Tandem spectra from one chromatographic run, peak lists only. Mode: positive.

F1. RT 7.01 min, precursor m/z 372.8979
208.099	173
224.888	152
230.929	146
235.006	159
258.850	176
260.911	163
272.894	156
280.743	142
287.907	146
293.819	190
297.897	183
299.351	176
299.895	166
308.854	166
313.348	146
316.341	139
318.860	139
319.867	176
321.220	217
325.379	163
326.392	210
329.384	159
331.891	190
332.928	139
336.876	345
341.397	142
342.254	152
345.230	149
346.932	176
352.892	152
354.369	149
354.886	999
355.893	396
356.885	250
367.080	142
370.317	142

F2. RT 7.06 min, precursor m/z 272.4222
83.015	160
110.975	195
117.930	153
130.940	168
153.967	198
158.927	183
171.113	172
176.940	164
182.935	202
192.963	236
193.970	153
195.105	130
198.921	137
206.893	195
210.929	130
213.915	214
214.922	164
215.889	168
216.941	149
221.927	217
222.912	156
228.933	519
230.917	206
232.925	320
234.891	164
234.952	381
240.940	149
242.945	160
245.915	183
250.942	156
251.921	179
253.926	233
260.911	149
264.917	385
266.915	168
269.920	999

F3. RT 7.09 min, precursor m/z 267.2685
122.972	444
134.940	290
137.050	290
137.132	393
152.956	333
162.939	393
195.903	384
198.955	384
200.943	435
210.141	410
220.955	341
221.921	435
223.866	188
224.876	265
230.926	675
233.938	179
234.936	94
234.967	128
235.882	85
235.922	239
237.967	316
238.922	128
239.951	341
241.923	265
244.921	299
246.904	999
246.936	299
251.012	256
252.973	359
265.176	410
265.250	273

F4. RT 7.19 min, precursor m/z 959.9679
602.516	121
679.040	93
688.851	15
701.504	80
703.814	95
749.826	21
764.663	52
766.182	116
772.631	34
783.867	52
784.619	46
812.626	90
829.811	93
833.304	119
847.059	134
857.103	119
872.674	95
886.370	83
893.603	129
922.002	72
934.296	75
946.495	23
956.015	62
957.984	70
959.967	999

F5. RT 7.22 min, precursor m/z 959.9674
99.873	43
138.058	94
151.982	28
320.134	49
339.914	54
444.831	11
500.791	75
607.246	49
647.165	51
696.708	92
767.785	19
778.658	54
815.816	28
816.691	71
843.647	84
850.153	77
855.281	96
884.470	81
896.620	60
926.627	64
940.306	43
949.446	43
955.075	49
957.986	71
959.964	999

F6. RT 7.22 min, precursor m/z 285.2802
80.061	263
99.078	282
103.075	314
134.942	263
185.037	333
187.161	275
201.186	288
206.936	237
207.875	391
212.918	352
215.892	333
220.928	346
223.203	288
226.954	288
233.895	256
236.904	275
244.936	250
246.889	282
247.921	301
248.244	256
249.930	352
251.909	346
252.888	256
254.900	301
256.933	230
260.911	320
261.924	563
263.065	340
263.914	237
264.930	314
269.913	340
270.211	269
270.920	275
272.901	333
282.924	250
285.278	999

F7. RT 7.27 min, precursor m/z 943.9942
545.945	69
878.613	75
884.140	101
907.133	101
909.669	107
922.280	107
935.683	60
937.765	79
943.994	999

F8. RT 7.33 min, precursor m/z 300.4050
133.978	513
165.161	433
166.968	513
193.005	354
212.098	398
212.919	442
221.922	495
228.897	398
230.924	451
231.948	566
232.947	336
236.950	530
238.935	433
239.246	389
242.899	424
242.933	407
243.886	354
243.917	619
244.940	336
249.939	362
250.940	398
252.910	707
257.245	663
258.247	380
258.917	416
260.899	999
261.905	469
261.928	398
262.936	336
267.920	477
268.927	477
269.930	486
276.934	513
279.915	354
285.016	380
291.893	831

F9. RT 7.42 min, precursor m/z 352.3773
163.972	366
194.905	348
214.924	419
230.925	999
240.891	357
264.833	357
271.910	348
272.894	526
280.890	375
281.891	410
284.868	437
285.170	482
285.876	375
290.807	375
292.359	392
300.374	500
300.898	419
300.924	437
301.361	419
303.187	384
306.917	482
308.879	428
311.994	348
313.207	410
313.951	392
317.733	410
320.879	357
322.362	410
323.878	366
324.915	410
327.881	410
329.885	401
330.884	392
338.891	428
340.883	401
340.920	437

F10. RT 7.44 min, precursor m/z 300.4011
179.929	290
204.932	391
211.204	282
214.861	348
219.952	326
220.906	268
224.900	420
228.957	297
229.912	362
230.930	760
232.932	282
236.905	391
239.237	492
239.944	369
240.243	290
242.902	253
251.907	348
252.000	282
252.069	348
252.910	355
257.244	999
257.891	319
260.908	326
261.220	319
262.939	376
268.914	340
270.917	398
271.919	275
273.910	326
275.243	340
276.269	586
276.934	297
279.918	463
285.919	253
289.945	282
290.898	326

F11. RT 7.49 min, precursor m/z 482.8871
220.218	330
247.227	410
285.277	470
308.910	440
309.306	350
332.000	320
333.822	470
352.874	999
355.261	619
357.352	619
358.933	420
359.276	529
360.801	639
364.859	609
378.873	410
379.837	480
384.878	509
386.076	500
389.825	330
390.360	440
391.303	519
404.843	440
413.254	330
415.870	619
419.842	420
427.346	340
430.823	330
434.808	330
436.785	480
436.821	490
440.299	559
445.330	440
448.324	400
465.010	480
467.311	470
467.849	430

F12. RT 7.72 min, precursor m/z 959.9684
398.167	65
444.009	30
718.638	45
732.719	39
761.087	50
810.620	72
813.238	110
822.864	121
843.549	35
844.687	24
863.637	63
882.602	63
895.066	72
895.923	41
899.063	93
907.672	22
911.619	28
921.989	39
939.452	48
943.590	65
945.375	33
946.708	35
958.008	56
959.968	999

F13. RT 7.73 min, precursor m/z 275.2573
48.046	305
52.922	231
116.934	279
134.942	279
140.914	221
156.948	263
165.913	231
174.935	268
180.946	352
181.957	216
197.912	252
198.930	321
198.961	400
203.911	284
214.916	242
216.941	631
217.935	294
226.191	347
230.932	268
232.937	247
233.916	237
234.953	999
235.948	358
239.938	221
246.898	258
248.944	552
252.956	431
253.910	242
254.059	226
254.954	268
255.889	252
258.926	216
264.907	231
269.922	331
270.923	347
272.924	242

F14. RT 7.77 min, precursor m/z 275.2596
122.004	272
134.942	244
140.916	250
142.933	250
152.958	250
153.955	244
162.933	416
165.898	272
180.947	999
183.899	289
198.935	400
198.953	250
212.017	255
214.919	266
216.940	333
218.942	250
219.905	328
224.909	289
228.936	289
230.939	244
230.960	366
232.927	266
233.913	300
234.952	805
238.915	322
239.966	294
242.925	255
250.936	755
251.088	350
252.917	255
254.900	305
257.923	250
257.966	361
262.008	355
271.913	289
272.927	266

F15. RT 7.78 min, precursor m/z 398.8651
250.074	529
252.932	676
266.856	617
274.833	823
274.922	735
277.895	529
295.082	588
295.865	793
300.905	558
305.942	588
310.363	911
320.889	676
328.378	602
329.392	543
329.890	852
331.377	661
334.367	676
335.867	793
336.873	867
337.381	588
339.881	558
341.026	573
345.233	558
346.232	735
351.399	749
351.861	646
360.359	661
368.373	779
368.877	808
371.177	602
374.899	764
376.866	676
377.855	558
381.890	999
394.892	691
396.930	735

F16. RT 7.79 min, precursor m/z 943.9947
637.708	103
672.675	70
728.644	51
747.501	66
750.713	70
764.822	99
769.141	48
796.575	117
817.691	29
827.274	132
831.725	66
834.710	64
835.688	103
843.150	101
846.046	77
849.608	53
851.638	57
852.102	128
853.607	18
861.575	37
867.616	106
883.092	55
897.072	44
932.910	44
943.986	999

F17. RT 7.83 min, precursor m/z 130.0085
60.126	98
100.046	999
108.496	884
120.523	704

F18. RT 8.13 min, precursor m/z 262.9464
98.971	182
135.025	214
144.988	226
154.988	202
164.005	170
184.812	186
192.952	198
193.112	218
197.130	186
198.931	388
198.974	202
200.947	186
209.876	194
212.927	178
214.931	206
216.942	384
216.975	190
217.942	198
220.277	275
222.921	194
223.111	218
230.925	243
231.931	222
232.929	287
234.951	999
234.979	182
235.951	271
235.998	222
239.945	299
243.919	247
244.937	380
245.943	235
252.922	222
254.916	210
259.266	210
262.949	255

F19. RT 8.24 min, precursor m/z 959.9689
699.315	29
735.117	22
831.135	116
837.068	91
848.426	80
857.476	102
858.594	71
862.620	91
862.848	65
865.087	67
865.643	20
871.787	73
904.732	42
907.936	60
910.124	69
915.106	65
940.325	67
940.593	89
947.064	31
948.276	24
951.433	36
958.013	122
959.962	999

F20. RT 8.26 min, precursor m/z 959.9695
219.908	121
289.143	62
569.765	9
602.936	53
628.210	20
639.200	34
653.902	74
688.573	25
750.686	78
764.608	20
775.248	42
803.698	71
845.039	47
848.692	62
851.632	82
862.451	67
887.217	72
904.223	72
942.753	31
947.075	53
958.033	65
959.964	999

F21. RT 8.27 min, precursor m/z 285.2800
152.058	240
153.073	235
168.991	335
173.147	210
186.935	225
187.175	250
191.939	345
198.929	235
200.949	335
201.191	260
212.924	250
222.983	230
228.960	210
231.904	295
231.940	255
233.910	280
234.961	300
234.988	335
235.895	245
240.922	250
243.944	220
244.905	200
244.942	235
249.929	245
250.021	205
251.911	255
252.900	215
252.922	260
260.907	455
263.898	280
269.917	410
270.920	265
272.927	225
273.904	245
274.912	215
285.277	999

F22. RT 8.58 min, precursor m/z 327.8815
95.082	500
113.129	510
139.145	434
161.033	489
207.139	652
211.994	565
227.095	597
240.937	521
242.102	456
245.894	500
248.936	467
254.906	369
267.084	434
267.263	510
267.308	608
269.922	630
278.903	467
280.927	489
281.902	999
282.917	489
285.275	869
288.873	640
290.905	467
295.229	597
297.887	565
299.909	423
301.920	543
303.280	434
304.202	597
304.865	521
306.875	391
306.900	576
321.876	510
325.401	489
326.022	554
326.115	467

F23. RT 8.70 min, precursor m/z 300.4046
113.150	171
151.025	161
154.914	161
202.958	306
203.912	351
205.927	191
212.922	196
214.917	166
216.890	241
216.942	201
219.210	226
224.891	276
230.937	251
231.928	206
236.916	171
238.913	276
240.956	321
241.246	156
242.883	266
248.950	241
254.031	336
257.252	999
258.252	221
258.930	201
259.929	281
260.911	226
261.937	196
269.916	412
270.931	226
273.907	206
274.930	381
275.269	211
276.934	286
281.054	166
290.895	256
296.947	221

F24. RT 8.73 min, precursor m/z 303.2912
109.930	389
134.944	504
148.062	433
169.965	398
180.953	327
182.978	477
185.140	371
188.972	486
191.918	433
198.002	460
210.926	398
212.916	362
212.968	539
214.897	469
222.944	416
225.893	362
228.903	380
229.879	407
238.886	380
238.932	451
242.911	398
248.937	318
250.902	407
260.918	336
261.911	451
263.905	999
265.913	460
269.913	424
270.933	433
271.913	380
272.860	354
274.913	354
279.929	416
281.914	336
282.912	645
291.913	345

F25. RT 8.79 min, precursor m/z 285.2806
86.881	210
117.089	244
135.115	219
152.054	268
174.985	258
178.935	268
184.975	258
188.986	234
191.884	249
206.881	273
208.912	307
215.901	258
221.923	302
225.079	205
228.900	210
234.891	297
240.928	273
244.937	234
246.902	302
251.908	278
254.040	302
254.941	219
257.974	224
258.939	258
260.918	244
261.915	210
262.897	249
269.919	244
270.913	249
274.899	297
275.176	229
276.901	307
278.920	214
278.963	283
283.074	244
285.276	999

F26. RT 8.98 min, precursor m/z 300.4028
133.978	463
149.129	372
152.955	418
174.215	518
194.908	445
203.931	390
210.915	518
214.923	372
215.930	445
220.877	436
221.232	400
230.939	445
231.886	418
237.995	363
240.234	472
241.933	409
249.059	390
249.904	381
256.927	454
257.247	963
258.249	645
259.926	490
260.918	372
261.912	472
266.947	409
269.921	999
270.943	608
271.149	445
272.937	400
274.899	536
274.925	427
275.260	509
279.918	445
283.918	354
290.902	481
296.906	409

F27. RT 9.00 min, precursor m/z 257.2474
97.955	227
103.081	290
124.976	244
130.938	295
133.983	324
142.900	227
158.924	238
162.924	267
164.923	272
164.969	301
165.903	307
172.963	295
173.151	267
185.906	312
191.940	284
194.907	238
198.924	477
200.927	301
200.947	295
203.934	244
214.923	255
217.054	255
218.963	227
220.112	284
221.922	505
231.924	375
233.919	272
234.939	999
240.934	392
241.939	244
243.935	261
244.940	233
248.951	369
250.939	568
252.956	465
257.246	976

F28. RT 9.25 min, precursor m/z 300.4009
139.112	364
149.127	229
167.073	432
204.918	245
212.916	271
230.930	372
232.936	457
233.907	372
234.899	643
241.252	305
241.858	381
244.930	339
248.934	279
251.952	322
255.882	432
258.255	279
258.921	398
260.928	364
263.930	406
264.895	381
266.937	601
269.918	999
270.920	372
273.937	237
275.229	271
276.283	339
276.916	262
280.887	305
282.901	381
282.968	423
283.252	313
283.915	550
284.930	339
290.030	364
290.907	500
291.007	398

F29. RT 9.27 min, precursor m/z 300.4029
163.145	356
194.913	372
200.952	474
212.927	296
214.102	288
216.887	372
221.131	500
223.938	364
228.016	305
230.930	288
236.910	372
238.883	381
239.233	296
242.911	330
245.884	305
248.959	406
249.939	390
250.978	288
251.902	330
252.926	347
253.912	559
254.918	466
257.251	999
258.255	372
258.908	406
259.933	296
266.902	313
275.259	694
279.925	398
281.891	432
282.938	313
283.922	347
285.278	686
291.913	508
297.899	330
298.889	406

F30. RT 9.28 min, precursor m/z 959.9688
71.012	42
192.809	51
650.738	87
679.648	85
779.042	68
807.611	74
810.225	81
812.633	26
823.298	87
843.602	108
861.115	74
873.612	70
876.645	64
877.611	62
879.669	74
900.598	53
917.780	70
947.793	30
954.608	51
956.029	62
957.954	74
957.997	49
959.961	999

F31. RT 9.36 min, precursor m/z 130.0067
63.692	979
88.503	280
88.951	899
106.497	999

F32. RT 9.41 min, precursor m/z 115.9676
45.354	724
104.316	999
115.964	999

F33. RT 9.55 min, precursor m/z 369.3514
134.944	266
161.129	355
175.146	385
232.016	326
257.868	400
258.930	259
281.898	459
282.148	407
283.928	281
298.917	333
299.919	326
306.905	355
307.908	392
309.904	318
316.893	303
318.862	377
318.907	385
320.878	303
324.404	518
326.927	407
327.903	326
329.888	348
336.878	674
336.914	266
338.899	266
342.254	318
344.214	355
351.373	318
352.911	340
353.883	318
354.882	999
357.867	400
359.891	311
360.880	422
364.854	370
369.353	821

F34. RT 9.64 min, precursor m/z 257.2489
115.081	564
116.936	592
124.958	453
133.979	509
142.986	435
149.132	435
159.133	435
168.116	555
170.066	472
172.968	435
193.032	416
198.931	934
200.923	444
201.917	490
208.947	546
211.114	453
211.169	574
213.191	453
216.930	703
218.880	611
218.938	759
222.930	462
228.927	611
229.909	426
230.951	453
231.961	472
234.946	721
236.952	999
237.951	453
239.926	527
239.952	490
241.076	500
243.944	601
249.936	546
252.948	564
257.248	684

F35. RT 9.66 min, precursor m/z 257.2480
103.073	300
106.968	275
124.959	300
131.996	275
133.978	287
134.864	306
135.113	269
142.990	343
150.137	325
163.959	356
172.966	693
174.925	381
177.899	343
178.946	325
181.925	312
194.905	275
195.919	543
196.906	356
198.927	450
200.929	300
212.919	718
214.922	319
216.953	387
217.945	343
218.918	275
228.954	287
230.927	493
234.952	662
236.946	431
236.996	269
237.952	356
239.935	387
241.923	269
243.963	269
254.961	543
257.246	999

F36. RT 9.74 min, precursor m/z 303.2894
83.068	248
123.116	297
129.072	321
156.893	230
180.947	315
191.940	279
193.962	321
202.862	254
204.887	272
212.918	321
227.920	230
231.946	272
232.941	315
233.892	266
236.904	248
236.993	242
237.875	236
245.891	460
254.917	345
254.945	303
258.924	333
259.888	254
260.921	260
261.937	327
263.906	999
264.904	254
269.916	369
270.917	315
271.932	321
276.891	363
279.891	230
291.900	291
293.905	266
297.894	254
299.901	381
301.205	224

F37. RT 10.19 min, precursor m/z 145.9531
93.122	46
106.963	367
110.007	156
115.970	425
116.932	70
116.964	168
117.139	34
120.936	113
124.973	516
125.974	113
130.007	159
133.982	886
134.109	67
134.941	113
134.972	168
135.895	86
139.835	70
142.983	999

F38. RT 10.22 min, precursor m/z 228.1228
97.990	230
120.082	338
124.122	270
124.916	371
130.009	385
134.943	270
140.973	203
146.022	310
156.933	317
162.947	189
166.955	324
168.960	317
170.965	344
173.929	324
174.063	182
174.948	243
174.982	290
176.996	297
179.911	304
180.950	317
183.129	162
183.848	257
184.971	999
186.965	304
187.937	331
191.940	358
192.185	338
194.910	203
197.918	304
198.954	257
200.946	290
201.948	196
209.056	283
212.922	290
216.111	371
225.999	142

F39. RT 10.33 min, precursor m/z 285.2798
116.114	196
117.093	241
130.931	241
142.014	261
154.911	221
157.065	281
168.921	231
182.956	196
187.169	196
191.158	191
206.876	261
209.191	241
216.204	221
216.942	271
223.911	226
224.900	206
226.939	196
227.920	241
233.909	216
234.927	191
241.941	261
242.923	296
243.233	236
246.932	196
248.920	246
251.876	306
252.910	296
260.914	813
261.049	261
263.010	276
263.911	221
269.918	256
270.929	251
278.920	261
281.023	346
285.279	999

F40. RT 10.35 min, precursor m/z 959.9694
497.240	53
638.275	23
746.517	44
754.352	39
756.287	79
770.393	78
778.141	46
805.526	44
807.644	53
821.649	72
827.600	42
840.420	58
851.179	72
869.609	69
876.585	76
895.857	92
931.040	46
939.427	71
947.314	42
947.651	41
957.817	30
957.992	46
959.965	999

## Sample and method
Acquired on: maXis
Material: plant feed
Dose: 2 mg per 100 uL
Run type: medium control
Project: Autism MIA mouse model 20140808
Repository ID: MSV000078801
